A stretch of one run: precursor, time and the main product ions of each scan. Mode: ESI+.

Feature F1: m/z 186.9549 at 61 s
**S [>30%]** 97.9670 98.9605 100.9272 113.9628 118.9412 118.9646
**M [10-30%]** 100.9604 105.9312 116.9703 120.9616 126.9656 128.9332 128.9662 129.9782 135.9464 136.9511 145.9248 162.9037

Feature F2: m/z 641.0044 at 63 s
**S [>30%]** 305.0793 342.0695 462.0392 602.0179 641.0013
**M [10-30%]** 125.9810 167.9979 332.9513 375.0723 393.9793 404.0613 444.8385 455.9880 493.8714 520.9996 537.7814 570.7352 637.9797

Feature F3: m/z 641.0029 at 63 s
**S [>30%]** 602.0153
**M [10-30%]** 327.9344 356.7472 373.9554 433.7743 435.9879 466.8606 467.8906 498.9797 499.8802 538.0004 540.0154 581.9502 582.0246 597.0916 621.9811 640.9985
**W [<10%]** 607.5659

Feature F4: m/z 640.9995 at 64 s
**S [>30%]** 602.0260
**M [10-30%]** 125.9894 366.7824 453.1058 455.9759 473.0565 475.9222 478.0342 524.0709 538.0172 540.0133 582.0124 603.0383 604.0296 641.0048
**W [<10%]** 552.1213 560.7948 637.9927

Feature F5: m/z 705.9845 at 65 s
**S [>30%]** 602.0286 644.0116 705.9769
**M [10-30%]** 258.0994 475.9959 491.8568 582.0221 583.0128 583.1629 603.0197 639.9067 678.9761 683.9951 685.9966 690.7563
**W [<10%]** 412.9228 622.0126 645.0221

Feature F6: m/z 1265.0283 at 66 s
**S [>30%]** 644.0112
**M [10-30%]** 645.0328 1152.5818
**W [<10%]** 262.0643 342.7544 516.7314 573.7454 584.7197 604.7394 644.0917 646.0093 730.5840 819.1818 889.3586 984.5342 1043.6825 1063.2174 1167.4827

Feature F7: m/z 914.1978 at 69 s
**S [>30%]** 293.1712
**M [10-30%]** 644.0206 723.0230
**W [<10%]** 125.0243 289.1294 291.1510 291.1838 293.0913 293.2188 294.1644 294.1924 294.2104 422.8804 444.9096 529.0580 573.0082 755.8617 777.6321

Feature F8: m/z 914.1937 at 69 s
**S [>30%]** 293.1776
**M [10-30%]** 294.1748 644.0274 645.0140
**W [<10%]** 225.8767 291.1437 298.1359 319.0216 386.0253 388.0605 516.3618 537.0347 574.1764 618.7245 645.9904 690.7321 721.9965 729.9413

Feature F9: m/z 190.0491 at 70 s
**S [>30%]** 116.0467 144.0426 162.0528
**M [10-30%]** 116.9468 136.9543 163.0566 164.9015
**W [<10%]** 143.9856 145.0396

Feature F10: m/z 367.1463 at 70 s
**S [>30%]** 156.1015
**M [10-30%]** 178.0472 179.0118 188.0921 241.0808 241.1010 284.2882 321.1331
**W [<10%]** 156.1264 156.1765 228.8453 337.2145 359.2441

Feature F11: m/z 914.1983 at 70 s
**S [>30%]** 293.1709
**M [10-30%]** 291.1587 294.1746 644.0045
**W [<10%]** 293.0879 293.1309 294.0981 295.8685 345.3813 444.4005 504.9360 520.0621 622.0582 652.7684 695.9061 731.9677 788.8743 805.9600

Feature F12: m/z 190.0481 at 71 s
**S [>30%]** 144.0405 162.0555
**M [10-30%]** 116.0507 117.0504
**W [<10%]** 107.0408 125.9691 132.0488 134.0866 135.9510 146.9751 161.0964 163.0574

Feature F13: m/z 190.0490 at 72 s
**S [>30%]** 144.0431 162.0527
**M [10-30%]** 116.0533 145.0477 163.0567
**W [<10%]** 107.9013 134.0569 137.0327 142.9656 144.0142 150.0869 162.1087 190.0461

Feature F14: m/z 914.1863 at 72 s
**S [>30%]** 293.1707 294.1723
**M [10-30%]** 535.4421
**W [<10%]** 273.0334 291.1299 291.1609 293.2317 294.0321 512.9686 517.4061 524.7305 622.0192 644.0112 675.7056 738.0228 748.4975 750.2292 776.1782

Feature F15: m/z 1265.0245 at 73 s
**S [>30%]** 644.0111
**M [10-30%]** 575.7012 645.0108 1027.8538 1065.1698 1093.8435
**W [<10%]** 568.6430 624.9963 645.0522 645.8027 764.4764 817.7312 838.5839 896.7885 940.8812 983.0545 992.8745 1156.1290

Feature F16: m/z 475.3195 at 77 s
**S [>30%]** 249.1552
**M [10-30%]** 249.1279 250.1612
**W [<10%]** 102.0598 196.9023 250.1286 253.0103 270.0158 405.0390 455.9910

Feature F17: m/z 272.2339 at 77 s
**S [>30%]** 100.1103 209.1640 227.1760
**W [<10%]** 128.0670 210.1649 214.9167 217.2001 227.1306 228.1869 229.1728

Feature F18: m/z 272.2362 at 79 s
**S [>30%]** 100.1096 209.1651 227.1728
**M [10-30%]** 139.0874 197.0558 228.1823
**W [<10%]** 114.0513 128.1140 193.1115 229.1811 254.0049 257.0156

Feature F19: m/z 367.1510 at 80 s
**S [>30%]** 156.0990
**M [10-30%]** 96.0805 157.1028
**W [<10%]** 98.0973 178.0488 188.9193 204.1085 297.1113 303.1403 315.8881

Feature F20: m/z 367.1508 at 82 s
**S [>30%]** 156.1020
**M [10-30%]** 98.0947 102.0892 107.0796 157.1125 204.1065 214.0847 230.0803 303.1439 342.2380
**W [<10%]** 125.9892 157.0881 204.0587 221.1523 260.0895 298.8871 299.1430 337.2104

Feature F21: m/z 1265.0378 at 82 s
**S [>30%]** 644.0189
**M [10-30%]** 172.0348 594.8731 645.0217
**W [<10%]** 220.9388 334.8486 448.7487 474.8364 526.7170 594.6476 605.6451 607.7955 620.7501 643.8345 644.1812 1113.8553 1171.3470 1172.6593

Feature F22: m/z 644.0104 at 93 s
**S [>30%]** 602.0246 644.0119
**M [10-30%]** 117.9923 337.1122 383.0403 455.9840 582.0301 602.9956 603.0280
**W [<10%]** 291.9382 367.0330 429.9036 520.7399 601.9564 617.9883 639.9845 640.9756 641.5306

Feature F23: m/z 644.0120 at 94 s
**S [>30%]** 602.0258 644.0160
**M [10-30%]** 125.9895 133.1020 167.9956 368.8337 455.9852 500.0234 517.9989 639.9757
**W [<10%]** 337.8695 437.9956 461.1707 514.1681 530.9106 538.0361 582.0354 641.9589

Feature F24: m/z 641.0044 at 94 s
**S [>30%]** 602.0265 603.0187
**M [10-30%]** 198.9614 222.0747 338.1968 457.9718 483.7383 518.0010 537.9987 539.0026 541.0112 603.9606 617.9899 637.9491 641.0056
**W [<10%]** 477.9942 534.7635 582.0261

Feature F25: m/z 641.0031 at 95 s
**S [>30%]** 602.0235
**M [10-30%]** 193.0512 208.9728 334.9054 415.9763 436.9691 444.0630 455.9947 500.0642 541.9999 550.8908 581.9384 582.0220 603.0234 603.0624
**W [<10%]** 540.0051

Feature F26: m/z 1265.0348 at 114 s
**S [>30%]** 644.0070
**M [10-30%]** 140.0730 490.8166 502.6864 603.0897 603.7065 643.8998 1065.7402 1079.0713
**W [<10%]** 449.7856 488.2272 886.9959 1042.4122 1099.9888

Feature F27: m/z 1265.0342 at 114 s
**S [>30%]** 644.0116
**M [10-30%]** 645.0112 732.7622
**W [<10%]** 482.7038 490.6987 528.5974 595.6827 618.8390 645.2497 646.0116 887.9763 899.6385 1019.5251 1061.0823 1125.6714

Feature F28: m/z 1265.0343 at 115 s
**S [>30%]** 644.0108
**M [10-30%]** 643.9490 645.0104
**W [<10%]** 336.7420 431.8865 499.7576 566.8340 624.8337 626.6614 636.5386 762.9226 937.6777 970.5093 1026.4923 1088.0348 1108.6917 1111.0359 1149.5070

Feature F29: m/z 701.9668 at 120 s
**S [>30%]** 644.0124
**M [10-30%]** 338.9203 452.7908 481.3947 582.0243 587.0079 602.0266 602.0645 622.0555 637.9930 645.0060 660.0027
**W [<10%]** 372.8196 434.1053 437.1779 501.7787 518.0089 626.0712

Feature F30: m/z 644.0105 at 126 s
**S [>30%]** 602.0195 644.0104
**M [10-30%]** 222.8960 294.0880 299.9843 435.9836 475.9902 514.7903 562.0305 582.0098 599.9687 603.0190 604.0294 619.9709 639.9742
**W [<10%]** 404.8660 455.9847 561.9882

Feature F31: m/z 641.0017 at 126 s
**S [>30%]** 602.0272 641.0085
**M [10-30%]** 520.0439 555.0125 582.0118 603.0172
**W [<10%]** 319.1238 395.9606 420.0476 450.0384 456.0033 474.2057 477.9836 539.9597 542.0100 548.8416 562.0062 581.1296

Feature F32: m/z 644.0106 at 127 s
**S [>30%]** 602.0200 644.0062
**M [10-30%]** 125.9898 191.9591 311.9455 322.2139 400.9768 454.7397 475.9940 517.9986 519.0011 527.0449 582.0094 639.9839
**W [<10%]** 440.7224 517.9339 593.9809 619.9660

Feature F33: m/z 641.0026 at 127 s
**S [>30%]** 602.0190
**M [10-30%]** 603.0198 641.0076
**W [<10%]** 224.0933 256.8999 336.4113 439.9972 440.7759 455.9769 538.0155 562.0129 563.0098 582.0258 583.0323 601.9343 609.1686 638.0023 638.8774

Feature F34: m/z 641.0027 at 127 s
**S [>30%]** 602.0241
**M [10-30%]** 582.0416 603.0180 640.9963
**W [<10%]** 339.1456 374.8912 406.7393 435.2578 452.9085 456.9851 464.9976 487.0360 524.7335 540.0056 581.8715 601.9649 602.4038 604.1589

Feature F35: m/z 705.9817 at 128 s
**S [>30%]** 602.0175 644.0170 705.9733
**M [10-30%]** 149.9463 173.0954 220.0793 367.7887 368.9188 466.7600 580.1027 582.0100 590.9314 603.0319 622.0106 622.0516 623.0249 645.0248 685.9545

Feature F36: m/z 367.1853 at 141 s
**S [>30%]** 98.0990 102.0567 158.1136 159.1218
**M [10-30%]** 158.1467 166.0800 178.0463 214.0551 284.9801 291.1364 325.9962
**W [<10%]** 230.1214 284.2983 294.0981 360.2377

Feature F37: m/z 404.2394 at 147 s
**S [>30%]** 158.1160
**M [10-30%]** 159.1195 257.1820
**W [<10%]** 116.0730 143.0356 178.8952 183.0964 249.1265 273.1321 292.1150 323.1799

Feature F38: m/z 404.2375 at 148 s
**S [>30%]** 158.1147
**M [10-30%]** 98.0945 103.0534 133.9696 134.0227 158.0710 160.1181 186.9675 230.0395 257.0857 257.1865 269.9771 341.2261
**W [<10%]** 213.0399 226.1121 314.1102 359.2446 385.1668

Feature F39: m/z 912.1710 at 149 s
**S [>30%]** 291.1555 293.1711 295.1917
**M [10-30%]** 282.0458 292.1624 294.1798 473.1009 622.0312 644.0173
**W [<10%]** 206.0450 278.0289 290.1059 437.0910 490.4817 583.1969 614.5093 653.4473 755.3199

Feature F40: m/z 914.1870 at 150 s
**S [>30%]** 291.1569 293.1706 644.0221
**M [10-30%]** 294.1730 295.1931 609.6421
**W [<10%]** 230.8418 291.1216 292.1627 294.2307 332.9998 402.1931 402.6682 528.7145 542.1736 547.9193 590.1035 645.0077

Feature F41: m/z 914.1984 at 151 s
**S [>30%]** 291.1552 293.1707 644.0089
**W [<10%]** 291.0467 291.1158 292.1549 292.6967 294.1703 295.1814 429.9818 478.9690 528.1865 567.0615 631.1367 644.1089 645.0170 824.7470 825.9277

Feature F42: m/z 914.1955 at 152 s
**S [>30%]** 291.1544 293.1704 644.0069
**M [10-30%]** 292.1610 294.1766 645.0187
**W [<10%]** 258.0381 295.1917 296.0297 313.1995 323.0595 370.1364 496.0580 565.1617 571.9753 580.1548 644.1360 729.1247

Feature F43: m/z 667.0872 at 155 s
**S [>30%]** 622.0366
**M [10-30%]** 621.9718 623.0389
**W [<10%]** 540.0218 622.9498 624.0496

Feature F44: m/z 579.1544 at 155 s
**S [>30%]** 301.0680
**M [10-30%]** 301.0364 302.0774
**W [<10%]** 204.0201 256.9900 299.1462 302.0450 303.1163 339.0864 345.0218 355.1617 369.1646 418.0316 468.8050 491.1447 549.9052 562.1951 576.1962

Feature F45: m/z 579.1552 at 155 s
**S [>30%]** 301.0747
**M [10-30%]** 108.0360 158.1257 171.0196 222.0930 303.0451 359.1192 427.0774 477.1910 501.2395
**W [<10%]** 266.7938 280.0621 295.1988 297.1649 302.0406 302.0823 314.7982 335.1276

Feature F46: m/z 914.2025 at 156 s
**S [>30%]** 293.1710
**M [10-30%]** 294.1721 644.0089
**W [<10%]** 279.0859 291.1539 294.2087 295.1753 481.0671 522.7353 523.9720 645.0153 663.0355

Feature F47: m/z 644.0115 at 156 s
**S [>30%]** 602.0198 603.0259 644.0062
**M [10-30%]** 271.1271 518.0083 548.5477 562.0070
**W [<10%]** 212.8643 257.9796 324.2092 368.1474 371.1216 372.0843 404.9558 418.1360 489.1202 578.1961 639.9591

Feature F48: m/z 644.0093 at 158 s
**S [>30%]** 602.0189 637.9683 644.0151
**M [10-30%]** 241.1443 267.9801 306.0974 320.9082 365.1050 418.1438 434.9693 517.9962 519.0005 540.0018 542.0014 562.0088 602.2775 604.0303 639.9583

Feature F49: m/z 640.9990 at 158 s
**S [>30%]** 477.9846 602.0139 603.0245
**M [10-30%]** 189.0972 276.9729 284.1550 300.9865 354.0213 375.9782 457.0723 464.3054 497.0004 499.0602 505.2344 540.0001 560.0414 582.0232 622.0535

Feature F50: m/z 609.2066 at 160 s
**S [>30%]** 229.0356 247.0470
**M [10-30%]** 194.0823 219.0550 227.0531 279.1491 287.1401 289.1179 297.1057 307.1154 313.1566 325.0276 335.1065 357.1265 359.1143 375.1374 377.1071 460.1773

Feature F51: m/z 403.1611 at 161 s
**S [>30%]** 220.0971
**M [10-30%]** 160.0497 166.0432 213.0750 221.0989 307.9985
**W [<10%]** 125.9877 169.0487 193.1523 218.0190 244.0759 254.0718 261.1597 310.1647 351.1274 353.0847 369.1224 373.9576

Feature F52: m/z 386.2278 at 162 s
**S [>30%]** 144.1004
**M [10-30%]** 134.0257 145.1037 152.1077 155.0813 166.0759
**W [<10%]** 117.0458 162.0493 215.1344 222.1080 303.1735 352.1982

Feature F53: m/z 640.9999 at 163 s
**S [>30%]** 602.0215
**M [10-30%]** 129.0643 322.1011 401.1251 487.0620 512.2005 517.9708 519.0223 631.0102
**W [<10%]** 252.9943 373.9451 430.0334 539.9987 582.0291 582.9980 617.9745 618.1535 624.2464

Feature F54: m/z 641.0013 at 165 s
**S [>30%]** 602.0247
**M [10-30%]** 286.2085 293.1790 518.0013 519.9916 551.0825 552.9370 601.8763 641.0090
**W [<10%]** 123.9938 288.1593 319.9946 334.6503 344.0787 354.8925 579.9869 603.0341 638.2735

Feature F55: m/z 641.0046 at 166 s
**S [>30%]** 602.0223
**W [<10%]** 170.0572 185.0903 246.1506 246.9874 249.1162 270.9754 296.9588 393.9597 437.1371 465.0199 478.8810 518.0154 540.0045 542.0081 551.0931 582.0078 603.0305

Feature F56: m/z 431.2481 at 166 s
**S [>30%]** 144.0997 158.1155
**M [10-30%]** 110.0593 142.0855 145.1029 152.0301 155.0127 159.1162 162.0809 218.0657 227.0234 231.1700 232.0881 236.0940 271.2025 355.0718
**W [<10%]** 185.0925 401.1197

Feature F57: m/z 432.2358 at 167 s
**S [>30%]** 144.1006 158.1164
**M [10-30%]** 111.0543 146.1046 147.0814 159.1301 162.0778 164.0296 180.0017 182.0928 196.0967 215.0558 243.1016 243.1638 247.9260 249.0663 258.1835 269.1570

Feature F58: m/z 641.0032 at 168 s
**S [>30%]** 602.0183
**M [10-30%]** 379.1657 603.0280 640.9980
**W [<10%]** 132.0983 149.0718 205.0977 339.1540 339.8316 431.0322 444.1157 455.2176 517.9850 522.0197 539.1241 540.0776 619.9443 622.0141

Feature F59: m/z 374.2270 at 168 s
**S [>30%]** 158.1159
**M [10-30%]** 95.1021 121.0376 144.1033 158.0886 180.0759 193.1012 202.1049 229.1535 267.1553 268.0651 270.9334 287.0367 295.1966 311.9535 327.0435 328.9659 354.9343

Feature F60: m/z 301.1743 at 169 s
**S [>30%]** 142.0839 144.1001
**M [10-30%]** 136.0113 143.0847 144.0635 156.0957 161.0969 165.9777 193.1357
**W [<10%]** 144.9419 145.1048 167.0544 183.0352 202.1050 243.1402 279.0327 291.1088

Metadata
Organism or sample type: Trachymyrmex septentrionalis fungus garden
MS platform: maXis
Study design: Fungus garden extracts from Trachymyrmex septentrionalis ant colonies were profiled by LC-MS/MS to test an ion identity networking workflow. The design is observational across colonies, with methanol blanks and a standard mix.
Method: reverse phase C18, ESI positive, maXis Q-TOF
Extract: dichloromethane-methanol 2:1
Material: fungus garden
Latitude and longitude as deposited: 33.08 N, 81.77 W
Data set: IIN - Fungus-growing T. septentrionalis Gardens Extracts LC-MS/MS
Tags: Trachymyrmex septentrionalis, Fungus-growing ants
MassIVE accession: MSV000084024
